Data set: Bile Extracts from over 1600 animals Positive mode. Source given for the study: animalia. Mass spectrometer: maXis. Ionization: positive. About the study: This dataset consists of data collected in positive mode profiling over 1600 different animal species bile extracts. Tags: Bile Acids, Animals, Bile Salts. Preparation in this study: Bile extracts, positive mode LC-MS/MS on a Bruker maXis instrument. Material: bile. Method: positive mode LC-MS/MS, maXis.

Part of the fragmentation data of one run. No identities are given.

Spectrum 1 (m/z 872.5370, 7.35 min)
MZ=146.9814 height=70
MZ=164.9986 height=8
MZ=184.0746 height=100
MZ=247.2434 height=7
MZ=599.3519 height=7
MZ=599.4581 height=11
MZ=599.5032 height=15
MZ=621.4770 height=35
MZ=622.4818 height=13
MZ=745.4789 height=29
MZ=746.4493 height=10
MZ=746.4779 height=14
MZ=804.5535 height=69
MZ=805.5475 height=36

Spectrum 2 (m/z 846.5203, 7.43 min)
MZ=146.9793 height=69
MZ=164.9840 height=14
MZ=184.0707 height=70
MZ=573.4885 height=18
MZ=595.3922 height=10
MZ=595.4670 height=58
MZ=596.4706 height=20
MZ=719.3849 height=11
MZ=719.4556 height=48
MZ=720.4684 height=34
MZ=778.4366 height=13
MZ=778.5335 height=100
MZ=779.5392 height=43
MZ=780.5535 height=13

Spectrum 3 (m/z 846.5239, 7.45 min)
MZ=146.9804 height=90
MZ=184.0747 height=94
MZ=185.0798 height=10
MZ=247.0523 height=9
MZ=573.4907 height=12
MZ=595.4700 height=73
MZ=596.4102 height=13
MZ=596.4621 height=28
MZ=719.4615 height=73
MZ=720.4679 height=29
MZ=778.5388 height=100
MZ=779.5468 height=53
MZ=780.5113 height=12
MZ=780.5552 height=10

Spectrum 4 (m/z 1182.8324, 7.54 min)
MZ=184.0717 height=34
MZ=745.4645 height=12
MZ=756.5555 height=14
MZ=757.5690 height=10
MZ=778.5379 height=83
MZ=779.4532 height=12
MZ=779.5323 height=53
MZ=780.5302 height=15
MZ=783.5622 height=9
MZ=804.4205 height=10
MZ=804.5538 height=100
MZ=805.5657 height=63
MZ=806.5484 height=13
MZ=828.5600 height=13

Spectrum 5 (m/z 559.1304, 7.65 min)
MZ=184.0394 height=1
MZ=184.0731 height=2
MZ=225.0451 height=1
MZ=226.0205 height=1
MZ=226.0439 height=2
MZ=285.0083 height=1
MZ=300.0727 height=1
MZ=301.0630 height=2
MZ=355.0753 height=1
MZ=356.0819 height=1
MZ=357.0698 height=1
MZ=358.0612 height=1
MZ=359.1051 height=1
MZ=559.1296 height=100

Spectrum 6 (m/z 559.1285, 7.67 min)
MZ=184.0697 height=4
MZ=252.9613 height=4
MZ=287.0056 height=5
MZ=300.0583 height=4
MZ=302.0640 height=5
MZ=303.0534 height=5
MZ=357.0642 height=4
MZ=559.1262 height=100

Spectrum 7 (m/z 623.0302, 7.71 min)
MZ=184.0738 height=9
MZ=331.9528 height=13
MZ=351.9594 height=9
MZ=393.9719 height=21
MZ=413.9679 height=17
MZ=415.9733 height=12
MZ=455.9860 height=23
MZ=457.9975 height=14
MZ=475.9904 height=22
MZ=477.9875 height=38
MZ=540.0036 height=99
MZ=541.0092 height=15
MZ=558.0193 height=31
MZ=623.0297 height=100

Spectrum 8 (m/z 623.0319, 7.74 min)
MZ=331.9508 height=13
MZ=351.9600 height=10
MZ=393.9696 height=21
MZ=413.9813 height=19
MZ=415.9692 height=21
MZ=455.9806 height=17
MZ=457.9781 height=8
MZ=475.9935 height=22
MZ=477.9897 height=39
MZ=478.9841 height=7
MZ=540.0068 height=100
MZ=541.0040 height=10
MZ=558.0117 height=27
MZ=623.0348 height=84

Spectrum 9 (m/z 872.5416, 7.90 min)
MZ=146.9819 height=84
MZ=184.0717 height=96
MZ=467.2591 height=9
MZ=599.4840 height=10
MZ=621.4914 height=84
MZ=622.4926 height=22
MZ=745.4802 height=62
MZ=746.4897 height=25
MZ=747.4669 height=10
MZ=804.3657 height=10
MZ=804.5508 height=100
MZ=805.5602 height=64
MZ=806.5847 height=16
MZ=808.5909 height=9

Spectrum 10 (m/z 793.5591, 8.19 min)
MZ=146.9817 height=25
MZ=184.0730 height=100
MZ=185.0742 height=6
MZ=597.4807 height=7
MZ=609.4897 height=11
MZ=610.4894 height=5
MZ=623.4985 height=7
MZ=721.4760 height=11
MZ=733.4802 height=11
MZ=734.4764 height=5
MZ=747.4936 height=8
MZ=780.5542 height=23
MZ=781.5549 height=14
MZ=793.5564 height=10

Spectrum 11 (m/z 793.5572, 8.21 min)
MZ=146.9817 height=21
MZ=184.0731 height=100
MZ=185.0783 height=6
MZ=597.4777 height=7
MZ=609.4861 height=7
MZ=610.4935 height=5
MZ=623.4997 height=7
MZ=624.5000 height=4
MZ=721.4811 height=10
MZ=733.4774 height=10
MZ=747.4894 height=8
MZ=780.5510 height=22
MZ=781.5536 height=10
MZ=793.5538 height=8

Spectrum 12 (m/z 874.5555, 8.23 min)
MZ=146.9808 height=100
MZ=184.0770 height=36
MZ=601.5018 height=24
MZ=621.4818 height=11
MZ=623.4960 height=48
MZ=624.4811 height=23
MZ=745.4855 height=9
MZ=747.4923 height=66
MZ=748.5035 height=28
MZ=804.5549 height=14
MZ=806.4798 height=22
MZ=806.5560 height=90
MZ=807.5704 height=54
MZ=808.5842 height=11

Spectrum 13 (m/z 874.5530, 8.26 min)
MZ=146.9825 height=99
MZ=184.0740 height=28
MZ=601.5236 height=22
MZ=602.5144 height=10
MZ=621.4938 height=9
MZ=623.5024 height=74
MZ=624.5093 height=24
MZ=747.4880 height=42
MZ=748.3868 height=9
MZ=748.4970 height=32
MZ=806.5695 height=100
MZ=807.4937 height=9
MZ=807.5729 height=45
MZ=808.5825 height=17

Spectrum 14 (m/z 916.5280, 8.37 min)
MZ=146.9816 height=79
MZ=184.0783 height=13
MZ=575.4832 height=15
MZ=597.4869 height=69
MZ=598.4415 height=11
MZ=598.4890 height=23
MZ=623.4955 height=11
MZ=721.4792 height=58
MZ=722.4442 height=10
MZ=722.4748 height=17
MZ=780.4404 height=18
MZ=780.5388 height=100
MZ=781.5565 height=50
MZ=782.5491 height=22

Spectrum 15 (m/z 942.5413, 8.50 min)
MZ=146.9492 height=9
MZ=146.9797 height=44
MZ=184.0754 height=9
MZ=465.2411 height=8
MZ=601.5195 height=12
MZ=602.5297 height=8
MZ=623.5070 height=43
MZ=624.5155 height=23
MZ=747.4703 height=50
MZ=748.4846 height=32
MZ=806.4624 height=9
MZ=806.5645 height=100
MZ=807.5801 height=54
MZ=808.5669 height=20

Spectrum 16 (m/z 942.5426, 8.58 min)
MZ=146.9814 height=52
MZ=601.5234 height=9
MZ=602.5146 height=10
MZ=623.4457 height=13
MZ=623.4956 height=32
MZ=624.4906 height=29
MZ=625.5273 height=8
MZ=747.3873 height=9
MZ=747.4886 height=40
MZ=748.4992 height=24
MZ=806.4083 height=10
MZ=806.5692 height=100
MZ=807.5656 height=50
MZ=808.5612 height=9

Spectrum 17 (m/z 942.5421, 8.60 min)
MZ=146.9820 height=57
MZ=601.5231 height=13
MZ=623.4993 height=40
MZ=624.5067 height=28
MZ=747.4895 height=37
MZ=748.4971 height=29
MZ=806.4514 height=8
MZ=806.5660 height=100
MZ=807.5751 height=51
MZ=808.5456 height=9
MZ=808.5875 height=12
MZ=939.5596 height=9
MZ=939.6087 height=13
MZ=940.5670 height=7

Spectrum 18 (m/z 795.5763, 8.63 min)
MZ=146.9817 height=16
MZ=184.0727 height=100
MZ=185.0767 height=6
MZ=597.4830 height=5
MZ=623.5023 height=8
MZ=624.5015 height=4
MZ=653.5587 height=4
MZ=735.4918 height=5
MZ=747.4937 height=9
MZ=748.4952 height=6
MZ=780.5529 height=12
MZ=781.5508 height=4
MZ=784.5827 height=9
MZ=795.5765 height=4

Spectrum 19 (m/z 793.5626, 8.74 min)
MZ=146.9822 height=15
MZ=184.0730 height=100
MZ=185.0751 height=6
MZ=611.5090 height=5
MZ=623.5074 height=9
MZ=624.4964 height=3
MZ=721.4805 height=4
MZ=735.4993 height=8
MZ=747.4859 height=10
MZ=748.4998 height=4
MZ=780.5509 height=8
MZ=781.5588 height=5
MZ=784.5890 height=12
MZ=785.5925 height=5

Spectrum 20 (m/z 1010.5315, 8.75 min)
MZ=146.9822 height=23
MZ=623.5008 height=24
MZ=624.5101 height=12
MZ=625.5004 height=5
MZ=747.4869 height=29
MZ=748.5189 height=10
MZ=749.5050 height=9
MZ=803.5391 height=5
MZ=806.3820 height=8
MZ=806.5704 height=100
MZ=807.4235 height=6
MZ=807.5694 height=53
MZ=808.5178 height=5
MZ=808.5836 height=23

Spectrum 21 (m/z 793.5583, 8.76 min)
MZ=146.9814 height=17
MZ=184.0724 height=100
MZ=185.0773 height=6
MZ=597.4861 height=4
MZ=611.4974 height=7
MZ=612.5154 height=4
MZ=623.4988 height=11
MZ=624.5049 height=5
MZ=735.4966 height=9
MZ=747.4942 height=11
MZ=748.4904 height=6
MZ=780.5509 height=9
MZ=784.5827 height=11
MZ=785.5865 height=6

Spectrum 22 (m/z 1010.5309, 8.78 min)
MZ=146.9810 height=28
MZ=184.0705 height=7
MZ=623.5071 height=19
MZ=624.5096 height=9
MZ=747.4878 height=28
MZ=748.4874 height=12
MZ=749.5001 height=8
MZ=806.4465 height=12
MZ=806.5689 height=100
MZ=807.4217 height=4
MZ=807.5662 height=53
MZ=808.5743 height=12
MZ=809.5749 height=6
MZ=875.5630 height=6

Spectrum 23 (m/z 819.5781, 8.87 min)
MZ=146.9810 height=18
MZ=184.0720 height=100
MZ=185.0752 height=8
MZ=636.5046 height=5
MZ=747.5033 height=6
MZ=757.5090 height=14
MZ=759.4789 height=11
MZ=774.5001 height=5
MZ=806.5693 height=18
MZ=807.5814 height=10
MZ=816.5825 height=13
MZ=817.5518 height=7
MZ=817.5951 height=7
MZ=819.5681 height=12

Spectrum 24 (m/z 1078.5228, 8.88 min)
MZ=146.9855 height=18
MZ=184.0695 height=8
MZ=623.4998 height=13
MZ=624.5142 height=6
MZ=747.4062 height=5
MZ=747.4944 height=24
MZ=748.4913 height=25
MZ=780.5447 height=6
MZ=806.3871 height=6
MZ=806.5711 height=100
MZ=807.5666 height=50
MZ=808.5697 height=7
MZ=874.5237 height=5
MZ=875.5667 height=4

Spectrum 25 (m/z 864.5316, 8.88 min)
MZ=146.9804 height=100
MZ=601.5145 height=23
MZ=611.4850 height=13
MZ=623.4934 height=33
MZ=624.5046 height=17
MZ=747.4997 height=31
MZ=748.5070 height=15
MZ=794.5388 height=15
MZ=794.5744 height=17
MZ=795.5764 height=12
MZ=806.5170 height=32
MZ=806.5645 height=48
MZ=807.5565 height=34
MZ=808.5826 height=13

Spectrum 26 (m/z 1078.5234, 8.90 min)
MZ=146.9779 height=17
MZ=305.9824 height=4
MZ=623.4993 height=15
MZ=747.3788 height=4
MZ=747.4987 height=22
MZ=748.4779 height=8
MZ=748.5234 height=5
MZ=780.5562 height=4
MZ=806.5703 height=100
MZ=807.4523 height=6
MZ=807.5763 height=44
MZ=808.5703 height=15
MZ=809.5852 height=4
MZ=874.5593 height=8

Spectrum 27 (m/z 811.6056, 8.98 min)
MZ=146.9814 height=34
MZ=147.9865 height=3
MZ=184.0724 height=100
MZ=185.0760 height=8
MZ=602.5163 height=7
MZ=603.5281 height=4
MZ=623.4943 height=4
MZ=624.5030 height=16
MZ=625.5033 height=8
MZ=748.4965 height=12
MZ=749.4974 height=6
MZ=807.5700 height=9
MZ=808.5735 height=8
MZ=809.5757 height=3

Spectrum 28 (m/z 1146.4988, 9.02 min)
MZ=146.9799 height=10
MZ=184.0749 height=16
MZ=747.4963 height=31
MZ=748.4689 height=10
MZ=780.5149 height=7
MZ=781.5394 height=7
MZ=806.5645 height=100
MZ=807.4277 height=9
MZ=807.5699 height=58
MZ=808.5253 height=11
MZ=808.5671 height=18
MZ=832.5816 height=7
MZ=874.5435 height=18
MZ=875.5486 height=8

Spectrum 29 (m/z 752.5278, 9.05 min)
MZ=146.9812 height=60
MZ=184.0712 height=100
MZ=185.0773 height=9
MZ=203.1852 height=11
MZ=226.9531 height=12
MZ=392.2918 height=9
MZ=547.4664 height=9
MZ=549.4813 height=6
MZ=569.4425 height=17
MZ=570.5204 height=8
MZ=571.4703 height=7
MZ=571.5330 height=7
MZ=693.4451 height=13
MZ=694.5316 height=8

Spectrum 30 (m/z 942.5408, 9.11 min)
MZ=146.9811 height=69
MZ=601.5274 height=19
MZ=602.4991 height=7
MZ=623.4955 height=57
MZ=624.4934 height=28
MZ=747.4928 height=62
MZ=748.4281 height=6
MZ=748.5012 height=27
MZ=749.4989 height=8
MZ=806.5671 height=100
MZ=807.4460 height=7
MZ=807.5739 height=62
MZ=808.4901 height=13
MZ=808.5713 height=18

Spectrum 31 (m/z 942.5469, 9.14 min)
MZ=146.9824 height=54
MZ=226.9511 height=9
MZ=601.5142 height=18
MZ=623.5049 height=53
MZ=624.5062 height=22
MZ=625.5060 height=7
MZ=747.4930 height=56
MZ=748.4297 height=7
MZ=748.4936 height=18
MZ=749.5044 height=8
MZ=806.5695 height=100
MZ=807.5709 height=51
MZ=808.4800 height=13
MZ=808.5622 height=20

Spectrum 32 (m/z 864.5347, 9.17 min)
MZ=146.9827 height=100
MZ=601.5165 height=13
MZ=611.4987 height=23
MZ=623.4985 height=31
MZ=735.4565 height=11
MZ=735.4908 height=13
MZ=736.5092 height=13
MZ=747.4482 height=14
MZ=747.5013 height=25
MZ=794.5609 height=21
MZ=795.5579 height=22
MZ=806.5093 height=19
MZ=806.5745 height=56
MZ=807.5657 height=30

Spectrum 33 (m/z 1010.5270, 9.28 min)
MZ=146.9777 height=12
MZ=226.9343 height=8
MZ=601.5276 height=4
MZ=623.4993 height=9
MZ=624.4999 height=14
MZ=747.3792 height=4
MZ=747.4877 height=25
MZ=748.4957 height=10
MZ=806.5698 height=100
MZ=807.5736 height=47
MZ=808.5604 height=12
MZ=809.5701 height=6
MZ=810.5886 height=4
MZ=874.5828 height=4

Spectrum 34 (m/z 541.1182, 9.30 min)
MZ=135.0044 height=1
MZ=167.0580 height=1
MZ=200.9525 height=1
MZ=256.2487 height=1
MZ=256.2667 height=1
MZ=284.2925 height=1
MZ=299.0592 height=1
MZ=301.0548 height=1
MZ=311.2979 height=1
MZ=541.1172 height=100

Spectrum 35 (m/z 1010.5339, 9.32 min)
MZ=146.9809 height=29
MZ=226.9426 height=10
MZ=601.5129 height=8
MZ=623.5004 height=29
MZ=624.4985 height=13
MZ=747.4924 height=36
MZ=748.4944 height=16
MZ=806.4284 height=12
MZ=806.5595 height=100
MZ=807.4821 height=7
MZ=807.5667 height=49
MZ=808.5081 height=9
MZ=808.5753 height=19
MZ=875.5477 height=9

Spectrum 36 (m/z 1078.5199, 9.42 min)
MZ=146.9839 height=33
MZ=158.9558 height=9
MZ=226.9496 height=55
MZ=601.5102 height=8
MZ=623.4385 height=9
MZ=623.5007 height=21
MZ=747.4894 height=27
MZ=748.4933 height=13
MZ=806.4086 height=8
MZ=806.4644 height=15
MZ=806.5620 height=100
MZ=807.5735 height=63
MZ=808.4910 height=8
MZ=808.5737 height=18

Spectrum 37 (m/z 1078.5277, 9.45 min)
MZ=146.9809 height=16
MZ=158.9610 height=6
MZ=226.9553 height=42
MZ=362.9240 height=12
MZ=623.4911 height=8
MZ=624.5065 height=6
MZ=747.5002 height=23
MZ=748.4877 height=17
MZ=749.5086 height=7
MZ=780.5362 height=7
MZ=806.5673 height=100
MZ=807.4894 height=14
MZ=807.5748 height=32
MZ=808.5623 height=8

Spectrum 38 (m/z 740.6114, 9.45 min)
MZ=158.9642 height=9
MZ=184.0747 height=12
MZ=200.9524 height=6
MZ=226.9517 height=18
MZ=306.2769 height=8
MZ=599.4951 height=11
MZ=603.5072 height=7
MZ=603.5398 height=9
MZ=672.6248 height=100
MZ=673.5751 height=17
MZ=673.6282 height=52
MZ=674.5807 height=7
MZ=674.6233 height=14
MZ=681.4851 height=6

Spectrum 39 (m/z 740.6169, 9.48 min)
MZ=95.0864 height=6
MZ=120.9614 height=5
MZ=184.0715 height=6
MZ=200.9517 height=13
MZ=218.9259 height=5
MZ=226.9529 height=4
MZ=313.2588 height=5
MZ=336.9160 height=5
MZ=599.5072 height=5
MZ=603.5376 height=8
MZ=672.4769 height=6
MZ=672.6223 height=100
MZ=673.6258 height=45
MZ=674.6501 height=12

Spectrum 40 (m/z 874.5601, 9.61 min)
MZ=146.9811 height=57
MZ=158.9661 height=30
MZ=226.9533 height=35
MZ=601.5174 height=25
MZ=623.4996 height=53
MZ=624.4944 height=26
MZ=672.6206 height=12
MZ=673.6172 height=12
MZ=747.4154 height=10
MZ=747.4924 height=42
MZ=748.4846 height=26
MZ=806.5668 height=100
MZ=807.5698 height=47
MZ=808.5743 height=20

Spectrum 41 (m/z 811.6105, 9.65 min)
MZ=146.9802 height=16
MZ=184.0730 height=100
MZ=185.0754 height=7
MZ=200.9545 height=3
MZ=602.5229 height=3
MZ=624.4250 height=3
MZ=624.4955 height=5
MZ=625.4984 height=3
MZ=672.6296 height=10
MZ=673.6318 height=7
MZ=748.4856 height=4
MZ=749.5041 height=3
MZ=807.5740 height=4
MZ=808.5769 height=2

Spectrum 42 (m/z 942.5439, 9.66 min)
MZ=146.9829 height=57
MZ=158.9644 height=25
MZ=226.9519 height=100
MZ=463.2211 height=10
MZ=601.4914 height=13
MZ=623.4172 height=10
MZ=623.4997 height=55
MZ=624.5080 height=22
MZ=672.6241 height=18
MZ=747.4864 height=55
MZ=748.4898 height=19
MZ=806.5701 height=90
MZ=807.5731 height=47
MZ=808.5753 height=10

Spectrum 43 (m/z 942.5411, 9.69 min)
MZ=146.9806 height=75
MZ=158.9626 height=20
MZ=226.9492 height=80
MZ=294.9395 height=10
MZ=601.5228 height=11
MZ=602.5336 height=8
MZ=623.4986 height=44
MZ=624.4998 height=13
MZ=672.6285 height=9
MZ=747.4832 height=35
MZ=748.4919 height=24
MZ=806.5723 height=100
MZ=807.5734 height=35
MZ=808.5723 height=15

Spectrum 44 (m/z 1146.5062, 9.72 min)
MZ=146.9824 height=12
MZ=226.9507 height=56
MZ=430.9207 height=12
MZ=623.5073 height=18
MZ=747.4767 height=15
MZ=747.5112 height=12
MZ=780.5590 height=16
MZ=806.4942 height=25
MZ=806.5679 height=100
MZ=807.4845 height=13
MZ=807.5706 height=59
MZ=808.5798 height=20
MZ=809.5826 height=12
MZ=832.5886 height=13

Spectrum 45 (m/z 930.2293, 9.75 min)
MZ=146.9811 height=35
MZ=216.9213 height=11
MZ=226.9478 height=12
MZ=270.9766 height=9
MZ=286.9909 height=21
MZ=611.5072 height=10
MZ=623.4767 height=12
MZ=623.5035 height=10
MZ=735.4861 height=14
MZ=747.5024 height=13
MZ=794.5814 height=17
MZ=795.5538 height=9
MZ=806.5565 height=22
MZ=930.2338 height=100

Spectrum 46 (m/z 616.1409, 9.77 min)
MZ=167.0569 height=8
MZ=239.0933 height=7
MZ=240.0980 height=8
MZ=241.0869 height=10
MZ=285.0095 height=6
MZ=287.0064 height=6
MZ=300.0571 height=5
MZ=301.0594 height=5
MZ=302.0522 height=5
MZ=356.0664 height=8
MZ=357.0634 height=9
MZ=358.0724 height=12
MZ=359.0645 height=6
MZ=616.1420 height=100

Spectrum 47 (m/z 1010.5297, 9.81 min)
MZ=146.9824 height=25
MZ=226.9516 height=45
MZ=601.5302 height=7
MZ=623.4930 height=29
MZ=624.4651 height=9
MZ=624.4997 height=10
MZ=685.4070 height=7
MZ=685.4366 height=10
MZ=747.4877 height=31
MZ=748.5054 height=22
MZ=806.4898 height=28
MZ=806.5679 height=100
MZ=807.5822 height=59
MZ=808.5680 height=15

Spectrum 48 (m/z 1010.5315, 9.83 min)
MZ=146.9810 height=25
MZ=158.9653 height=16
MZ=216.9256 height=8
MZ=226.9508 height=57
MZ=623.5057 height=19
MZ=624.4841 height=10
MZ=685.4337 height=25
MZ=743.4646 height=9
MZ=747.5052 height=30
MZ=748.5098 height=9
MZ=803.5227 height=8
MZ=806.5744 height=100
MZ=807.5755 height=38
MZ=808.5759 height=12

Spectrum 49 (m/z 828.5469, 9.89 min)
MZ=146.9809 height=94
MZ=216.9235 height=24
MZ=226.9532 height=72
MZ=420.8875 height=27
MZ=430.8944 height=22
MZ=645.4758 height=33
MZ=646.4873 height=25
MZ=649.5225 height=61
MZ=650.5272 height=21
MZ=769.4744 height=75
MZ=770.4843 height=25
MZ=771.4940 height=21
MZ=773.5099 height=100
MZ=828.5370 height=84

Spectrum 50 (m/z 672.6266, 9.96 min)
MZ=158.9471 height=4
MZ=158.9682 height=6
MZ=167.0636 height=3
MZ=200.9521 height=8
MZ=226.9563 height=5
MZ=274.8633 height=3
MZ=331.0180 height=3
MZ=336.9367 height=3
MZ=672.6238 height=100

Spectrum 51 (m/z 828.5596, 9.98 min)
MZ=146.9821 height=100
MZ=184.0715 height=11
MZ=216.9254 height=16
MZ=226.9321 height=12
MZ=226.9543 height=20
MZ=341.3076 height=10
MZ=362.9233 height=13
MZ=645.4415 height=14
MZ=645.4847 height=31
MZ=646.4883 height=16
MZ=649.4570 height=17
MZ=649.5157 height=55
MZ=769.4638 height=13
MZ=773.5084 height=30

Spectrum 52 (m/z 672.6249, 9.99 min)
MZ=189.2145 height=2
MZ=200.9521 height=12
MZ=216.9212 height=2
MZ=672.6271 height=100

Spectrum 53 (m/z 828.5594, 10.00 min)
MZ=146.9804 height=47
MZ=184.0761 height=26
MZ=226.9562 height=43
MZ=352.8998 height=31
MZ=420.8862 height=39
MZ=430.9200 height=25
MZ=645.4929 height=63
MZ=646.4571 height=19
MZ=649.5124 height=72
MZ=650.4935 height=17
MZ=769.4789 height=40
MZ=773.4423 height=26
MZ=773.5023 height=100
MZ=828.5482 height=95

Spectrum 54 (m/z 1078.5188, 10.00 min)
MZ=146.9822 height=21
MZ=226.9525 height=32
MZ=294.9411 height=14
MZ=362.9204 height=15
MZ=623.4858 height=18
MZ=624.5164 height=9
MZ=625.5140 height=12
MZ=747.4543 height=9
MZ=747.5024 height=21
MZ=748.4762 height=12
MZ=806.4415 height=14
MZ=806.5674 height=100
MZ=807.5697 height=37
MZ=808.5723 height=19

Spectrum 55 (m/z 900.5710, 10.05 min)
MZ=146.9797 height=81
MZ=218.9158 height=15
MZ=226.9505 height=38
MZ=404.9096 height=9
MZ=628.5339 height=13
MZ=649.5071 height=44
MZ=650.5129 height=27
MZ=773.4386 height=11
MZ=773.5018 height=51
MZ=774.5173 height=24
MZ=828.5315 height=11
MZ=832.5805 height=100
MZ=833.5863 height=60
MZ=834.5884 height=17

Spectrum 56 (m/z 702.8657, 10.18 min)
MZ=158.9630 height=25
MZ=184.0765 height=28
MZ=185.0816 height=3
MZ=218.9264 height=2
MZ=226.9521 height=100
MZ=227.9300 height=4
MZ=228.9647 height=3
MZ=244.9685 height=3
MZ=294.9238 height=6
MZ=335.1947 height=3
MZ=362.9323 height=9
MZ=430.9207 height=4
MZ=470.9364 height=3

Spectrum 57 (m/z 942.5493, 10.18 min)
MZ=146.9838 height=100
MZ=164.9963 height=16
MZ=226.9536 height=58
MZ=362.9355 height=16
MZ=601.5300 height=19
MZ=623.5023 height=59
MZ=624.5096 height=26
MZ=747.3979 height=18
MZ=747.4921 height=70
MZ=748.4542 height=14
MZ=748.5061 height=24
MZ=806.5684 height=88
MZ=807.5493 height=43
MZ=808.5630 height=19

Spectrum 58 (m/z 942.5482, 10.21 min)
MZ=146.9799 height=71
MZ=158.9653 height=14
MZ=226.9543 height=45
MZ=362.9244 height=11
MZ=463.2171 height=12
MZ=601.5065 height=11
MZ=623.4993 height=61
MZ=624.5007 height=24
MZ=747.4919 height=47
MZ=748.5018 height=17
MZ=806.4664 height=15
MZ=806.5605 height=100
MZ=807.5740 height=47
MZ=808.5801 height=15

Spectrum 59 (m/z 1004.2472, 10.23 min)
MZ=158.9622 height=9
MZ=200.9498 height=8
MZ=216.9178 height=10
MZ=226.9462 height=23
MZ=270.9822 height=10
MZ=362.9247 height=9
MZ=430.9067 height=8
MZ=619.4799 height=11
MZ=649.5139 height=8
MZ=795.5493 height=8
MZ=796.5748 height=9
MZ=802.5255 height=13
MZ=806.5345 height=19
MZ=1004.2540 height=100

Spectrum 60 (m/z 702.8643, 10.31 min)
MZ=158.9642 height=21
MZ=184.0174 height=2
MZ=184.0734 height=26
MZ=200.9506 height=4
MZ=226.8773 height=3
MZ=226.9509 height=100
MZ=227.9522 height=3
MZ=228.9529 height=2
MZ=294.9204 height=3
MZ=294.9469 height=2
MZ=362.8600 height=2
MZ=362.9200 height=7
MZ=430.9054 height=3
MZ=700.5974 height=2
